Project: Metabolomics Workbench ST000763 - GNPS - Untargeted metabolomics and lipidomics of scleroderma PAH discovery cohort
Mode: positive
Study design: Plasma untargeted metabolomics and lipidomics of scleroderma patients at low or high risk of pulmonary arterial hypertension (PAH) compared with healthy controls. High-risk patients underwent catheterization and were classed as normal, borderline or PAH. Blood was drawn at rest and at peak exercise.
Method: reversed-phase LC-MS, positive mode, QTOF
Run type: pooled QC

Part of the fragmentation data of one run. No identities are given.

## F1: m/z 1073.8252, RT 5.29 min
540.4769	6
664.4587	10
723.5407	100
724.5388	6
1073.8154	60

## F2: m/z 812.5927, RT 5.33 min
184.0731	14
754.5372	100
812.5949	54

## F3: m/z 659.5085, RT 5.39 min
262.2514	2
280.2607	3
306.2724	2
500.4862	49
518.4440	4
518.4940	97
641.4998	17
641.5156	9
659.5080	100

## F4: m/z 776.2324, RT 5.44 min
267.0004	12
281.0522	31
341.0187	26
355.0706	63
371.1022	69
429.0895	38
445.1209	40
503.1080	28
741.1954	29
776.2311	100

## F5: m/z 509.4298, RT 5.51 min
59.0627	46
100.1092	5
151.0768	4
177.0923	5
257.0753	10
279.1929	7
431.2192	5
451.3813	25
507.7996	4
509.4340	100

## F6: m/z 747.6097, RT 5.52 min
184.0732	37
465.3447	1
689.5573	35
729.5859	3
729.6168	1
741.5521	2
742.5652	2
747.6027	100

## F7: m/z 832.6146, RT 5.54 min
184.0733	72
563.3575	8
647.4600	20
676.4640	9
687.4847	53
731.5399	21
732.5395	8
733.5493	18
774.5662	100
788.5042	11

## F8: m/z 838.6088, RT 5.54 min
184.0740	11
753.5211	5
780.5539	100
838.5973	37

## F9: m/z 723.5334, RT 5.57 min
184.0727	2
185.0815	1
500.4721	1
540.4750	13
608.5593	1
664.4683	22
705.5811	1
723.5369	100

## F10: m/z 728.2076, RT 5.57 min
124.9998	3
184.0729	100
185.0743	11
666.4976	4
703.5772	6
710.5743	6
711.5754	3
725.5399	2
725.5722	7

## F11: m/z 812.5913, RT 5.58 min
184.0730	13
627.5308	4
754.5369	100
812.5883	34

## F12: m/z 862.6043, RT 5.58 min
184.0728	11
804.5533	100
862.6008	29

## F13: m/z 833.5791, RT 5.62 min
184.0738	8
554.5154	8
572.5254	24
648.4583	5
688.4865	2
734.5726	13
773.5221	2
775.5593	7
802.5029	3
833.5737	100

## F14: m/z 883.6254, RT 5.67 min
184.0721	5
778.5372	4
780.5431	6
782.5606	5
784.6099	4
823.5167	21
823.5569	5
825.5804	6
852.5287	4
883.6212	100

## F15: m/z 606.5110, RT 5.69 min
100.1117	3
177.0903	6
191.1408	2
205.1185	2
373.3127	5
405.3795	4
411.3603	2
429.3737	49
489.3959	100
606.5108	10

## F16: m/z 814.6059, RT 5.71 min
184.0736	12
756.5538	100
814.6047	20

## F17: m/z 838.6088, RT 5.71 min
184.0729	10
780.5527	100
838.6020	29

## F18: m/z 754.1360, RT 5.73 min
184.0720	100
542.4986	10
666.4766	10
703.5689	16
704.5734	25
705.5737	21
725.5562	30
726.5562	38
727.5648	10
745.4553	15

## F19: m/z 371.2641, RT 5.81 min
118.9217	7
162.9451	31
166.0627	8
184.0703	6
222.0184	11
239.1426	5
264.2714	29
332.7512	5
362.2594	58
371.2650	100

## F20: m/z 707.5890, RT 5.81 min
124.9997	1
184.0729	18
185.0766	10
186.0771	11
187.0793	3
188.0804	1
689.5729	1
703.5755	2
705.3369	1
707.5844	100

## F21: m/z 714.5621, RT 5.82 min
184.0729	26
520.5063	2
542.4933	17
573.4865	63
666.4836	28
703.5728	100
704.5784	7

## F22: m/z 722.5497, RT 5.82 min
184.0703	1
280.2645	2
462.8002	1
502.4989	6
520.5043	7
638.4117	2
682.4475	3
682.4707	1
693.0083	6
722.5468	100

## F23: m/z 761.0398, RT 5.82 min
184.0737	19
444.2105	4
478.3301	4
502.5097	4
524.3196	8
609.9110	5
632.9111	4
682.4545	4
703.5776	33
761.0386	100

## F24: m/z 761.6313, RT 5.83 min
184.0726	25
703.5732	100

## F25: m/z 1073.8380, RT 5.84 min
264.2764	1
520.5018	2
693.0040	2
703.5716	2
704.5707	1
722.5460	10
782.5522	2
814.0855	2
865.5106	4
1073.8258	100

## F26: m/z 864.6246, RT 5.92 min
184.0744	11
604.5388	9
806.5713	100
864.6194	30

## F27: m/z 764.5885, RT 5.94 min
184.0726	14
337.2715	9
623.5028	100
706.5380	26

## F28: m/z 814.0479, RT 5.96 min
184.0725	7
341.3073	8
342.3078	7
627.5346	14
628.5370	100
629.5424	32
673.5159	3
756.5560	24
814.0440	28

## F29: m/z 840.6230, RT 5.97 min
184.0727	13
782.5695	100
840.6110	34

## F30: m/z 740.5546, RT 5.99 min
184.0729	12
557.5088	2
599.5028	75
681.4974	4
729.5880	2
740.5449	100

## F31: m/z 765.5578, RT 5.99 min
184.0733	11
185.0768	2
337.2738	2
338.2730	2
623.5010	3
624.5071	47
707.5396	6
751.5712	2
752.5689	2
765.5479	100

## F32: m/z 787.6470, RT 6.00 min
184.0731	30
185.0779	3
727.5735	6
728.4670	3
729.5894	100

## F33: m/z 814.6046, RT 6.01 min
184.0733	32
341.3016	3
342.3111	3
627.5380	7
628.5414	17
629.5428	61
673.5222	10
754.5303	2
756.5552	100
779.5410	2

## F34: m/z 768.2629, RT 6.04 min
100.1132	20
184.0730	90
705.5941	10
706.5914	6
727.5713	7
728.5645	6
729.5820	8
732.5442	10
754.5327	11
768.2598	100

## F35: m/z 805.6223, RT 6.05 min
184.0731	25
621.4861	1
622.4888	3
645.4877	1
706.5792	1
732.5555	2
746.4832	4
782.5659	3
787.6125	1
805.6185	100

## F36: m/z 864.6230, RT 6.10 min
184.0732	10
806.5701	100
864.6232	18

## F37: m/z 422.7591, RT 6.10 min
86.0984	3
163.0166	3
191.0435	3
295.2002	5
367.1947	100
419.2463	3
419.2628	3
422.7622	31

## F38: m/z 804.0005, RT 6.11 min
125.0016	2
184.0737	91
185.0769	11
621.4857	23
745.4801	20
758.5616	4
782.5695	100
783.5724	99
784.5775	47

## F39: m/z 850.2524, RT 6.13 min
266.9990	5
281.0517	10
341.0194	11
355.0711	40
371.1025	30
429.0886	16
445.1211	19
503.1087	5
815.2143	16
850.2506	100

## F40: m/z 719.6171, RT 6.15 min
124.9994	3
184.0734	100
185.0762	34
186.0780	14
701.5840	5

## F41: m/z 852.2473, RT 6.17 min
282.0403	12
355.0666	23
357.0668	24
371.1041	19
372.0908	12
373.1013	23
446.1033	6
624.5099	12
817.2109	10
852.2499	100

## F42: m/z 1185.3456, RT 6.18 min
780.5265	24
782.5545	51
782.5792	43
783.5681	32
783.5935	24
804.5349	35
804.5562	88
805.5533	31
830.5473	29
1185.3452	100

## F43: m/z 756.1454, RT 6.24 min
124.9995	4
184.0737	100
185.0777	3
753.5894	3

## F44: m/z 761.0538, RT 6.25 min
86.0977	2
125.0000	4
184.0738	100
185.0767	31
186.0781	13
758.1496	2

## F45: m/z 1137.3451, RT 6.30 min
184.0703	12
758.5160	3
758.5700	100
759.5710	8
759.5991	3
784.6059	3
808.5856	18
1137.3374	3

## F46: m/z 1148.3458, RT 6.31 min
597.4933	7
746.5765	6
758.5657	100
758.6309	5
759.5717	11
759.5972	5
780.5435	85
782.5592	7
784.5870	16
1148.3568	21

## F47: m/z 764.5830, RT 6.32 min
579.5367	100
623.5073	17

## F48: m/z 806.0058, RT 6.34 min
184.0730	100
185.0729	4
601.5162	4
622.4984	4
623.4965	26
747.4943	33
747.5850	4
784.5852	62
785.5897	85
786.5948	39

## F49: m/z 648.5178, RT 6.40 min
285.2439	8
337.2729	100
339.2903	11
364.2600	4
613.4848	99
631.4920	34
648.5151	84

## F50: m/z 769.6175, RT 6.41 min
184.0729	60
185.0748	6
340.2927	2
341.2967	3
579.5324	10
580.5370	100
626.5212	16
627.5239	13
628.5283	76
752.5511	9

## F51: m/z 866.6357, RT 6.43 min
184.0732	11
626.5216	4
767.5449	7
808.5864	100
866.6360	27

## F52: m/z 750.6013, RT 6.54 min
184.0728	23
363.2901	7
364.2609	32
365.2654	43
366.2674	21
385.2751	51
386.2774	100
387.2800	76
609.5214	87
732.5273	7

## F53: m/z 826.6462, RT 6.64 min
184.0720	28
365.2621	3
726.5288	5
727.5300	6
727.5601	2
766.5739	3
766.6035	11
768.5893	100
808.6653	9
809.5941	2

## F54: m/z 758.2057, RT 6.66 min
124.9998	3
184.0736	100
185.0765	7

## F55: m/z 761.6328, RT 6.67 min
86.0976	5
124.9999	11
184.0724	100
184.8556	3
184.9610	6
185.0747	39
496.3391	3
497.3429	4
578.5225	2
759.1583	16

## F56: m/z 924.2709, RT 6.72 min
266.9987	3
281.0526	7
341.0173	10
355.0706	25
371.1021	24
429.0888	18
445.1204	16
503.1093	4
889.2368	12
924.2670	100

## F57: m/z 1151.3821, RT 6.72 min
184.0728	12
447.1195	5
723.4911	4
760.5832	87
761.5663	5
761.5991	6
770.5909	3
774.6129	4
782.5688	100
783.5768	5

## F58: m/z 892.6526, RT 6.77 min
184.0724	12
506.3640	2
526.3356	5
652.5375	6
793.5596	8
793.5949	7
810.6022	2
832.5707	2
834.6035	100
892.6622	12

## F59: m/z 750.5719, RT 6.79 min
184.0738	4
203.1791	5
269.2260	4
292.3004	4
361.2744	100
387.2901	7
390.2778	67
484.2831	9
609.5234	45
732.5356	6

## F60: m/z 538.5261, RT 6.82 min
236.2361	18
264.2690	62
281.0524	44
282.0511	21
283.0508	78
417.0367	28
505.1034	36
520.5093	100
521.1419	37
538.5184	24

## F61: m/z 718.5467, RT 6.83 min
124.9994	3
184.0735	100
478.3296	4
480.3455	2
577.5202	63

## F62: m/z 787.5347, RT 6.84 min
86.0979	4
125.0000	9
184.0726	100
184.8555	2
184.9613	5
185.0749	36
524.3716	3
525.3754	4
604.5359	2
785.0919	17

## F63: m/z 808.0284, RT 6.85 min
125.0014	2
184.0734	56
185.0759	4
603.5340	2
605.5387	3
625.5172	17
749.5056	21
786.6018	78
787.6053	100
788.6101	45

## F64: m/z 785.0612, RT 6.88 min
125.0000	3
184.0731	100
185.0759	7
760.5873	5
761.5890	3
782.5578	2
783.5544	3
785.0563	8

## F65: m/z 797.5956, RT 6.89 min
184.0736	100
185.0760	14
608.5704	14
625.5173	7
628.5382	3
749.5105	10
786.6020	61
787.6053	5
795.0897	3

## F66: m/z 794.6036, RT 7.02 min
184.0736	15
653.5506	32
792.0687	1
794.6002	100

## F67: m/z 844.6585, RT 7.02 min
184.0733	18
604.5379	2
659.5963	3
745.5769	4
786.6014	100

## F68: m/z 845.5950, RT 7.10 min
184.0732	16
185.0729	2
660.5967	5
662.5635	3
746.6100	8
758.5774	3
762.6185	3
786.5544	15
786.6064	5
787.6027	100

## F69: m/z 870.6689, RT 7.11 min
184.0732	10
812.6174	100
870.6643	26

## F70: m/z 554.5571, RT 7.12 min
253.2719	3
264.2695	18
265.2725	36
266.2753	18
283.2820	5
284.2870	3
506.5210	3
518.5198	9
534.5239	3
536.5326	100

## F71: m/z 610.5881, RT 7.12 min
59.0631	15
313.2641	2
337.2699	3
339.2808	3
369.3519	6
534.5242	4
552.5269	2
575.5015	15
593.5090	4
610.5876	100

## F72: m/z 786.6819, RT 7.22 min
124.9997	5
184.0731	100
185.0760	27
768.6484	9
784.1280	5

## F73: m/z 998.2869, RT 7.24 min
281.0519	6
341.0229	8
355.0706	25
371.1046	16
429.0868	17
445.1185	11
503.1120	11
519.1367	6
963.2466	7
998.2914	100

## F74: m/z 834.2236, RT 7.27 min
281.0514	7
341.0182	10
355.0691	33
371.1024	35
429.0863	14
445.1212	19
650.5859	7
774.5767	9
775.5771	6
834.2192	100

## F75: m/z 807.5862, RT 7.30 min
184.0736	7
579.5334	11
624.5690	56
720.5525	9
748.5604	100

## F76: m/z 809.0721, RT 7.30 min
184.0737	57
580.5413	14
624.5746	20
625.5729	92
748.5762	27
749.5625	100
749.5919	32
788.6064	15
789.6240	19
806.5671	17

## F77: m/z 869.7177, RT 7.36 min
184.0735	15
810.5944	3
811.6684	100
869.7159	13

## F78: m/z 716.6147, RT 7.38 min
100.1124	27
325.2750	5
339.2897	64
353.3038	4
378.2764	37
392.2948	4
462.2972	7
575.4982	3
575.5399	26
716.6133	100

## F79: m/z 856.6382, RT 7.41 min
184.0728	13
796.6453	3
797.6240	1
798.6375	46
856.6431	100

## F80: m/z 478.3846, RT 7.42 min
88.0777	34
88.1131	100
100.1126	4
371.1054	2
478.3906	79

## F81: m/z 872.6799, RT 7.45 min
184.0733	14
814.6346	100

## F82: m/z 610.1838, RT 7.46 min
147.0652	3
221.0841	11
266.9997	11
281.0507	12
355.0703	59
400.9852	7
415.0368	4
489.0524	2
577.1310	2
610.1844	100

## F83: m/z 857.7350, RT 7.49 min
184.0730	16
758.5713	6
797.6426	2
798.6373	3
799.6575	100

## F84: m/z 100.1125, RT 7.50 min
53.0414	6
55.0580	100
83.0879	67
100.1144	51

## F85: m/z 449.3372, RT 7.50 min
59.0629	25
162.9473	11
222.0201	7
250.2606	6
262.2583	6
350.3417	9
410.3112	13
419.3112	100
419.8190	16
449.3397	54

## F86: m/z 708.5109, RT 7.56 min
439.2046	6
495.2668	23
551.3301	32
607.3935	44
663.4548	85
708.5128	100

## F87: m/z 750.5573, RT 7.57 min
88.0765	1
88.1134	20
184.0735	1
439.2075	1
495.2690	5
551.3290	8
607.3919	13
663.4556	28
748.1529	2
750.5467	100

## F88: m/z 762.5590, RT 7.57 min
83.0874	2
100.1131	14
184.0739	3
439.2057	2
495.2690	8
551.3315	13
607.3934	22
663.4547	47
760.1252	3
762.5581	100

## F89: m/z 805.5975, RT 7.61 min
143.1544	24
184.0715	17
385.2752	11
386.2775	16
420.3251	8
421.3326	8
664.5734	9
746.6034	9
747.5999	9
805.5956	100

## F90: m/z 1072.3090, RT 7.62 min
281.0513	4
341.0176	3
355.0711	15
371.1022	13
429.0869	10
445.1203	10
503.1087	5
519.1428	2
1037.2673	11
1072.3053	100

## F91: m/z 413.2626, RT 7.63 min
100.1121	7
101.1189	3
135.9207	2
162.9463	14
222.0194	1
264.2622	4
413.2671	100

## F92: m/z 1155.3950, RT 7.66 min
100.1111	8
669.6683	13
1155.3784	100

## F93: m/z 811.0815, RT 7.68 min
184.0733	25
626.5750	3
626.5941	6
627.5890	69
630.6292	6
750.5826	7
751.5839	100
752.5980	6
787.6560	4
808.6163	3

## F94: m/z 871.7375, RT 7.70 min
184.0737	16
813.6859	100
871.7361	16

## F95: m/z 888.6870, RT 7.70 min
184.0751	31
441.2815	52
787.6527	19
787.6787	44
788.6672	33
789.6176	19
789.6701	61
829.5792	14
830.6721	16
888.6991	100

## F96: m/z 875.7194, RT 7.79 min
184.0735	100
185.0768	12
788.6216	5
788.6705	10
816.6458	7
817.6503	99

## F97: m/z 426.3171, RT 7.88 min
83.0885	3
100.1137	35
162.9468	19
262.2490	3
262.2594	5
264.2719	7
327.1997	4
387.7800	5
417.3160	14
426.3200	100

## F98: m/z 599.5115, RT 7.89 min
59.0631	19
184.0738	2
231.0997	3
564.5209	1
599.5140	100

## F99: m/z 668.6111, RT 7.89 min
83.0883	3
100.1128	29
369.3490	4
369.3711	1
632.6477	2
650.6105	1
666.3705	2
668.6166	100

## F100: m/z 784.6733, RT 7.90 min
184.0731	23
236.2368	8
264.2689	9
586.5911	12
588.6052	2
604.6017	47
622.6158	7
643.6026	8
766.6566	100
